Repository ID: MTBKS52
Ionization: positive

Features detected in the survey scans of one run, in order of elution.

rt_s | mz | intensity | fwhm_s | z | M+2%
526 | 157.093 | 2.0e0 | 3 | - | -
527 | 112.963 | 1.3e1 | 6 | - | -
527 | 117.966 | 9.2e0 | 6 | - | -
527 | 114.969 | 1.1e1 | 6 | - | -
528 | 100.510 | 2.3e1 | 8 | - | -
528 | 169.982 | 1.5e1 | 6 | - | -
528 | 223.990 | 4.1e0 | 4 | - | -
528 | 101.012 | 3.0e0 | 3 | - | -
528 | 111.986 | 2.1e1 | 9 | - | -
528 | 153.980 | 8.5e0 | 3 | - | -
528 | 243.882 | 6.1e0 | 5 | - | -
528 | 139.021 | 5.1e0 | 5 | - | -
528 | 142.989 | 5.1e0 | 4 | - | -
528 | 410.787 | 3.0e0 | 3 | - | -
529 | 195.918 | 3.0e0 | 4 | - | -
530 | 182.987 | 2.0e1 | 4 | - | -
530 | 171.996 | 1.4e1 | 8 | - | -
531 | 239.893 | 3.0e0 | 4 | - | -
532 | 273.902 | 2.0e0 | 6 | - | -
532 | 115.968 | 1.8e1 | 9 | - | -
532 | 102.032 | 6.1e0 | 6 | - | -
532 | 143.043 | 3.0e0 | 3 | - | -
532 | 109.987 | 3.0e0 | 5 | - | -
533 | 124.962 | 5.1e0 | 5 | - | -
533 | 304.907 | 4.1e0 | 7 | - | -
534 | 303.897 | 9.7e0 | 6 | - | -
534 | 101.074 | 5.1e0 | 6 | - | -
534 | 102.505 | 5.0e0 | 5 | - | -
534 | 161.983 | 2.0e0 | 5 | - | -
534 | 172.000 | 1.3e1 | 8 | - | -
535 | 140.994 | 7.1e0 | 4 | - | -
535 | 288.301 | 5.1e0 | 5 | - | -
536 | 153.980 | 9.1e0 | 8 | - | -
536 | 169.985 | 1.8e1 | 7 | - | -
536 | 156.969 | 1.1e1 | 6 | - | -
537 | 100.010 | 7.1e0 | 3 | - | -
537 | 102.015 | 6.1e0 | 8 | - | -
537 | 242.892 | 5.1e0 | 6 | - | -
537 | 127.967 | 5.1e0 | 4 | - | -
538 | 115.967 | 1.9e1 | 14 | - | -
538 | 159.968 | 1.4e1 | 5 | - | -
538 | 101.068 | 4.1e0 | 5 | - | -
539 | 165.985 | 5.1e0 | 5 | - | -
539 | 431.222 | 3.0e0 | 4 | - | -
539 | 267.127 | 2.9e1 | 3 | - | -
540 | 241.879 | 1.0e1 | 5 | - | -
540 | 176.976 | 4.1e0 | 5 | - | -
540 | 433.248 | 3.2e1 | 7 | - | -
540 | 121.066 | 3.0e1 | 13 | - | -
540 | 149.956 | 1.1e1 | 4 | - | -
541 | 154.994 | 2.0e1 | 5 | - | -
541 | 440.104 | 7.1e0 | 4 | - | -
541 | 224.001 | 6.1e0 | 5 | - | -
541 | 106.075 | 6.1e0 | 7 | - | -
541 | 222.052 | 4.1e0 | 6 | - | -
541 | 202.999 | 3.0e0 | 5 | - | -
542 | 466.227 | 2.9e1 | 5 | - | -
542 | 169.980 | 1.6e1 | 5 | - | -
542 | 475.266 | 1.1e1 | 5 | - | -
542 | 144.975 | 3.0e0 | 5 | - | -
542 | 111.987 | 2.1e1 | 9 | - | -
542 | 102.036 | 7.1e0 | 2 | - | -
542 | 102.090 | 6.1e0 | 4 | - | -
542 | 127.038 | 3.0e0 | 4 | - | -
542 | 430.209 | 3.0e0 | 4 | - | -
543 | 137.973 | 5.1e0 | 4 | - | -
543 | 199.992 | 5.1e0 | 5 | - | -
544 | 474.255 | 3.5e1 | 8 | - | -
545 | 171.993 | 1.3e1 | 5 | - | -
545 | 185.989 | 6.1e0 | 5 | - | -
545 | 419.240 | 2.6e1 | 12 | - | -
546 | 113.014 | 1.0e1 | 6 | - | -
546 | 141.011 | 9.2e0 | 5 | - | -
546 | 145.996 | 2.0e0 | 4 | - | -
546 | 475.253 | 1.5e1 | 3 | - | -
546 | 487.262 | 5.1e0 | 4 | - | -
547 | 158.009 | 1.5e1 | 4 | - | -
547 | 116.979 | 5.1e0 | 3 | - | -
547 | 147.969 | 4.1e0 | 3 | - | -
548 | 126.959 | 1.0e1 | 3 | - | -
548 | 169.984 | 9.5e0 | 4 | - | -
548 | 282.101 | 3.0e0 | 5 | - | -
549 | 111.521 | 1.8e1 | 12 | - | -
549 | 165.987 | 1.0e1 | 4 | - | -
549 | 426.164 | 3.0e0 | 5 | - | -
549 | 389.183 | 1.6e1 | 5 | - | -
549 | 101.008 | 4.1e0 | 6 | - | -
550 | 105.070 | 3.2e1 | 4 | - | -
550 | 111.525 | 1.3e1 | 4 | - | -
550 | 102.014 | 7.2e0 | 9 | - | -
551 | 143.965 | 1.5e1 | 4 | - | -
551 | 130.008 | 8.4e0 | 7 | - | -
551 | 506.143 | 2.0e0 | 3 | - | -
552 | 185.987 | 6.1e0 | 4 | - | -
552 | 147.977 | 4.1e0 | 5 | - | -
552 | 102.134 | 4.1e0 | 3 | - | -
553 | 158.003 | 1.5e1 | 5 | - | -
553 | 140.962 | 5.1e0 | 3 | - | -
554 | 111.522 | 1.7e1 | 15 | - | -
554 | 102.507 | 4.1e0 | 5 | - | -
554 | 159.964 | 1.3e1 | 4 | - | -
554 | 101.073 | 7.1e0 | 4 | - | -
554 | 221.053 | 3.0e0 | 4 | - | -
555 | 105.070 | 3.8e1 | 4 | - | -
555 | 208.947 | 4.1e0 | 6 | - | -
555 | 112.958 | 1.2e1 | 4 | - | -
556 | 475.264 | 9.1e0 | 4 | - | -
556 | 487.095 | 4.1e0 | 4 | - | -
556 | 190.930 | 2.0e0 | 4 | - | -
558 | 140.964 | 5.1e0 | 3 | - | -
559 | 275.202 | 3.0e0 | 5 | - | -
559 | 241.894 | 1.3e1 | 5 | - | -
559 | 147.973 | 7.1e0 | 6 | - | -
559 | 124.968 | 4.1e0 | 5 | - | -
559 | 129.959 | 3.0e0 | 6 | - | -
560 | 158.007 | 1.8e1 | 6 | - | -
560 | 165.976 | 5.1e0 | 3 | - | -
560 | 143.038 | 3.0e0 | 3 | - | -
560 | 257.923 | 2.0e0 | 4 | - | -
561 | 159.968 | 1.2e1 | 5 | - | -
562 | 101.077 | 6.0e0 | 4 | - | -
562 | 316.283 | 2.0e0 | 4 | - | -
564 | 113.023 | 1.1e1 | 7 | - | -
564 | 100.961 | 4.1e0 | 5 | - | -
564 | 130.011 | 8.1e0 | 7 | - | -
565 | 143.959 | 1.2e1 | 3 | - | -
565 | 144.984 | 5.1e0 | 5 | - | -
565 | 102.129 | 3.0e0 | 3 | - | -
567 | 102.036 | 5.5e0 | 3 | - | -
567 | 165.986 | 1.2e1 | 4 | - | -
568 | 114.974 | 1.0e1 | 11 | - | -
568 | 110.521 | 6.1e0 | 4 | - | -
568 | 178.992 | 2.0e0 | 3 | - | -
568 | 137.074 | 2.0e0 | 5 | - | -
569 | 140.952 | 4.4e0 | 6 | - | -
570 | 182.982 | 1.7e1 | 6 | - | -
571 | 143.962 | 1.8e1 | 5 | - | -
571 | 154.993 | 1.5e1 | 4 | - | -
571 | 159.967 | 1.3e1 | 5 | - | -
571 | 187.968 | 4.1e0 | 4 | - | -
571 | 176.978 | 6.6e0 | 5 | - | -
572 | 113.019 | 1.1e1 | 11 | - | -
572 | 293.228 | 6.1e0 | 3 | - | -
573 | 208.948 | 4.1e0 | 5 | - | -
573 | 101.073 | 7.1e0 | 5 | - | -
573 | 127.972 | 4.1e0 | 4 | - | -
573 | 131.967 | 3.3e0 | 3 | - | -
574 | 165.985 | 7.5e0 | 7 | - | -
574 | 126.960 | 6.1e0 | 4 | - | -
574 | 159.965 | 1.4e1 | 4 | - | -
574 | 149.956 | 7.1e0 | 12 | - | -
574 | 139.021 | 5.1e0 | 4 | - | -
575 | 100.015 | 9.1e0 | 10 | - | -
575 | 170.969 | 3.0e0 | 4 | - | -
576 | 111.523 | 2.1e1 | 8 | - | -
576 | 184.989 | 1.8e1 | 7 | - | -
577 | 115.969 | 2.2e1 | 8 | - | -
577 | 275.205 | 8.1e0 | 3 | - | -
578 | 124.963 | 7.1e0 | 5 | - | -
578 | 109.026 | 4.1e0 | 5 | - | -
579 | 139.989 | 1.7e1 | 7 | - | -
579 | 208.936 | 4.1e0 | 3 | - | -
579 | 143.966 | 1.5e1 | 5 | - | -
579 | 109.523 | 3.0e0 | 4 | - | -
579 | 262.857 | 3.0e0 | 5 | - | -
580 | 274.856 | 6.1e0 | 3 | - | -
580 | 101.013 | 4.1e0 | 7 | - | -
580 | 327.000 | 2.0e0 | 3 | - | -
581 | 112.517 | 1.1e1 | 7 | - | -
581 | 142.991 | 6.1e0 | 3 | - | -
581 | 295.860 | 3.0e0 | 4 | - | -
582 | 371.318 | 4.1e0 | 3 | - | -
582 | 241.888 | 1.9e1 | 21 | - | -
582 | 102.087 | 3.0e0 | 5 | - | -
583 | 112.960 | 1.3e1 | 5 | - | -
583 | 111.984 | 2.5e1 | 11 | - | -
583 | 101.069 | 7.6e0 | 4 | - | -
584 | 184.987 | 1.6e1 | 6 | - | -
584 | 147.965 | 5.1e0 | 6 | - | -
585 | 154.992 | 2.0e1 | 4 | - | -
585 | 143.961 | 1.5e1 | 4 | - | -
585 | 114.973 | 9.1e0 | 3 | - | -
585 | 113.017 | 8.1e0 | 3 | - | -
585 | 130.015 | 1.0e1 | 4 | - | -
585 | 199.988 | 8.1e0 | 2 | - | -
585 | 144.986 | 5.1e0 | 4 | - | -
586 | 149.958 | 5.1e0 | 4 | - | -
586 | 102.131 | 3.0e0 | 3 | - | -
586 | 140.999 | 1.3e1 | 10 | - | -
587 | 169.980 | 2.0e1 | 13 | - | -
587 | 159.970 | 1.5e1 | 2 | - | -
587 | 136.460 | 3.0e0 | 5 | - | -
587 | 139.993 | 2.5e1 | 10 | - | -
588 | 111.519 | 1.5e1 | 10 | - | -
588 | 124.961 | 7.1e0 | 4 | - | -
589 | 274.870 | 5.1e0 | 9 | - | -
589 | 313.915 | 3.0e0 | 3 | - | -
590 | 111.522 | 1.9e1 | 20 | - | -
590 | 101.015 | 5.3e0 | 5 | - | -
590 | 109.025 | 3.0e0 | 6 | - | -
